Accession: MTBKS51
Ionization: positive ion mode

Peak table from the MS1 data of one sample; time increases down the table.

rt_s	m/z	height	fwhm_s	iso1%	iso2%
955	494.454	1.3e2	28	-	-
955	459.359	1.1e2	11	-	-
955	646.607	1.0e2	20	-	-
955	471.366	9.2e1	4	-	-
955	610.618	8.6e1	6	-	-
955	540.428	8.4e1	6	-	-
955	488.390	6.7e1	5	-	-
955	500.403	6.3e1	6	-	-
955	619.599	5.5e1	4	-	-
955	556.577	5.3e1	9	-	-
955	368.306	5.2e1	10	-	-
955	730.555	4.7e1	4	-	-
955	542.555	4.4e1	4	-	-
955	551.519	1.5e2	18	-	-
955	557.457	1.4e2	17	-	-
955	599.502	1.3e2	12	-	-
955	670.576	1.1e2	9	-	-
955	448.368	9.1e1	6	-	-
955	141.984	6.6e1	19	-	-
955	149.024	6.1e1	12	-	-
955	273.165	5.9e1	6	-	-
955	744.570	5.3e1	15	-	-
955	354.291	5.0e1	4	-	-
955	702.684	4.0e1	5	-	-
955	149.941	3.6e1	6	-	-
955	403.302	3.4e1	7	-	-
956	574.521	1.5e2	35	-	-
956	485.382	1.4e2	5	-	-
956	620.598	1.4e2	28	-	-
956	546.485	1.3e2	10	-	-
956	424.364	1.2e2	6	-	-
956	544.474	9.3e1	2	-	-
956	365.284	8.6e1	38	-	-
956	641.537	8.1e1	3	-	-
956	616.566	8.0e1	5	-	-
956	368.298	5.1e1	6	-	-
956	355.282	4.7e1	6	-	-
956	537.395	4.5e1	8	-	-
956	610.190	3.9e1	4	-	-
956	651.655	3.7e1	8	-	-
